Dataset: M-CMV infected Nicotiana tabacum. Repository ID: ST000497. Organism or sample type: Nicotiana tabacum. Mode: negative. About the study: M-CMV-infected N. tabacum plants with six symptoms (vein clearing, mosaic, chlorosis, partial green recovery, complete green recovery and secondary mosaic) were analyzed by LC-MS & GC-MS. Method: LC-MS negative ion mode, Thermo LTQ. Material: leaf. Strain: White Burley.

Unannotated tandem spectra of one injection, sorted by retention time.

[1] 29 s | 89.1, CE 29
70.9/1
88.8/100

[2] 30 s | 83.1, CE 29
82.7/100

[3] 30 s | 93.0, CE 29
72.9/1
92.7/100

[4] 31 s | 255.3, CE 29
88.7/8
152.0/19
161.2/16
183.2/12
189.1/10
192.9/41
194.0/12
196.0/21
210.0/19
210.8/89
219.2/19
222.6/40
227.2/19
230.9/45
234.5/45
235.7/12
236.9/74
237.6/61
238.2/15
253.6/24
255.5/100

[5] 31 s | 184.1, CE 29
63.7/4
68.8/14
73.8/5
88.8/100
89.9/4
90.8/4
96.0/4
113.9/4
119.7/11
120.9/21
123.0/13
129.0/7
136.0/4
136.9/8
137.9/9
139.0/100
140.0/12
141.0/71
145.1/7
146.9/10
150.9/5
153.9/10
154.8/48
156.1/5
164.9/86
165.9/58
167.0/52
183.9/6

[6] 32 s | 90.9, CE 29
89.9/5
90.7/100

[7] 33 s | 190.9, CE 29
110.8/100
128.7/2
130.9/1
172.9/41

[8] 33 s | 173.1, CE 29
84.8/3
110.8/52
111.9/2
128.9/100
129.9/3
173.0/1

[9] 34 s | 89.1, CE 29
58.9/1
88.8/100

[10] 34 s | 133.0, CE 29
115.0/14
132.9/100

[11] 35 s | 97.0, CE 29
53.0/1
79.0/1
96.6/100

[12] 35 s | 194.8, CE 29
96.7/100
132.9/2
176.8/1

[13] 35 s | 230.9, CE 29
96.7/100
132.8/18

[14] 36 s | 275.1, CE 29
114.8/10
157.9/28
158.9/100
159.9/4
256.3/2
257.1/5

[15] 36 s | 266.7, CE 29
132.8/100

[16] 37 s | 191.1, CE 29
84.9/7
86.9/2
92.9/5
108.9/2
110.8/100
126.9/12
128.8/13
130.9/1
146.8/22
154.9/1
171.0/2
173.0/44
191.0/6

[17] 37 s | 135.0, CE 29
74.8/2
88.8/2
115.8/5
116.7/5
134.8/100

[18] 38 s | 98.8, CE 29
54.7/2
61.9/1
98.6/100

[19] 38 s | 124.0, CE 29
61.8/100
78.6/4
79.7/69
123.8/90

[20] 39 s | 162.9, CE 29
61.8/39
117.8/66
118.7/3
162.8/100

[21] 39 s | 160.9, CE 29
116.8/100

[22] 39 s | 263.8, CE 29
161.9/2
162.8/100
218.0/3
218.7/14
219.6/3
244.6/1

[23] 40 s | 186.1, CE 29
88.8/6
89.9/6
91.0/21
91.9/31
92.9/25
94.0/4
103.9/5
110.7/6
111.7/4
114.8/4
115.8/16
116.9/16
122.0/15
122.9/18
124.0/57
125.0/7
133.8/4
135.0/10
135.8/8
145.9/12
146.8/47
147.9/47
149.0/15
154.0/6
154.9/9
165.9/29
167.0/100
168.0/66

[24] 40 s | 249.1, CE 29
127.8/3
134.9/3
136.9/22
144.6/6
146.8/3
148.7/2
155.1/2
156.1/3
163.1/3
163.8/7
175.1/2
176.8/3
186.0/3
187.0/18
202.0/2
202.8/4
204.2/2
205.1/9
210.9/2
215.9/100
217.1/13
218.3/2
221.0/4
230.0/20
231.0/16
234.8/6
236.8/2
239.0/3

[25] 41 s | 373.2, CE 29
115.9/2
116.9/2
123.9/5
146.9/2
147.9/2
166.0/2
167.0/5
168.0/2
184.1/6
185.1/38
186.0/100
187.0/4
211.0/2
278.2/1
279.1/3
282.3/2
283.0/6
284.1/4
309.9/2
310.8/11
311.9/2
313.1/1

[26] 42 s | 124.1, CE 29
61.6/100
78.8/11
79.6/72
91.8/3
92.8/4
103.9/6
104.8/11
105.9/3
123.8/10

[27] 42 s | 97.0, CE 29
52.7/2
96.7/100

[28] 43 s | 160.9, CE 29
113.0/2
116.6/100
160.9/1

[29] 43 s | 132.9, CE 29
88.8/1
113.9/1
114.8/35
132.9/100

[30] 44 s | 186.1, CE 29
74.7/4
89.8/6
90.7/18
91.8/24
92.7/21
100.8/8
103.8/4
110.6/6
115.8/13
116.9/13
121.7/13
122.8/12
123.9/59
124.8/14
134.9/12
136.0/7
141.0/8
146.0/14
147.0/49
148.1/56
149.0/14
153.8/5
155.0/12
165.2/4
166.0/43
166.9/100
167.9/96
169.0/13

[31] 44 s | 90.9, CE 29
72.9/1
88.9/1
90.8/100

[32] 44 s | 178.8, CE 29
86.8/2
88.7/9
100.9/1
106.7/3
112.9/2
118.9/7
124.9/1
131.0/2
134.8/100
142.9/16
148.8/3
160.9/25

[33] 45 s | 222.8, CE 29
121.8/5
158.9/2
159.9/16
161.9/2
176.9/2
178.0/11
178.8/100
186.0/4
187.2/1
191.8/1
195.0/2
199.8/2
204.0/3
205.0/8
207.0/1
208.9/4
209.7/1
222.8/18

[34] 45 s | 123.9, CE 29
61.8/100
79.5/76
104.9/2
123.7/13

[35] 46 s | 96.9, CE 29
52.8/2
96.7/100

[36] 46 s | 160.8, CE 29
116.7/100
129.8/3
141.8/2
160.9/1

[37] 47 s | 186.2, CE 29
87.7/5
89.9/9
90.8/15
91.8/22
92.9/16
100.9/8
115.8/16
117.0/11
121.9/13
122.9/16
124.0/54
125.0/16
134.9/12
135.8/6
141.0/8
145.9/11
146.9/36
147.9/45
148.8/13
153.9/9
154.9/8
156.0/6
165.9/30
166.9/100
168.0/82
169.0/13
170.0/5
186.2/5

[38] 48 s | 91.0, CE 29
61.0/1
70.9/1
76.9/1
90.7/100

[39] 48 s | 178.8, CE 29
86.9/1
88.8/4
112.9/1
118.9/4
130.9/2
134.8/100
142.9/6
160.9/14

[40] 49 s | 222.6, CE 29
121.8/3
158.5/1
159.9/3
160.8/1
176.9/3
178.6/100
179.3/2
185.1/2
186.1/4
199.9/4
203.9/3
204.8/11
208.9/13
209.9/2
222.8/18

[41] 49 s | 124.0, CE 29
61.7/100
78.1/3
79.1/14
79.8/63
103.9/1
104.8/4
123.9/9

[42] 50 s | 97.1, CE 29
52.8/100

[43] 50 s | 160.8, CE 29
100.9/1
112.9/1
116.7/100
130.8/2
132.9/2
160.9/1

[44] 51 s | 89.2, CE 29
87.8/13
88.9/100

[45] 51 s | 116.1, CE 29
115.0/14
115.9/100

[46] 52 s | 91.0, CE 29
89.8/6
90.7/100

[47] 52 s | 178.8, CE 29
88.8/3
106.7/1
112.9/1
118.8/2
131.0/2
134.7/100
143.0/5
161.0/11

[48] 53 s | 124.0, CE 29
61.6/100
79.6/77
91.8/1
103.9/2
104.7/5
105.8/1
123.8/18

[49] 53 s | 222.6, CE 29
122.0/2
176.9/1
178.7/100
186.1/2
195.0/1
200.0/4
200.8/2
201.8/2
204.9/11
208.0/1
209.0/16
210.0/2
222.8/20

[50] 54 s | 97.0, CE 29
52.7/3
66.9/1
96.7/100

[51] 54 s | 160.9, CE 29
72.8/2
88.8/1
96.8/2
100.8/4
114.9/2
116.7/100
117.9/1
130.9/4
132.8/3
142.9/2
160.9/2
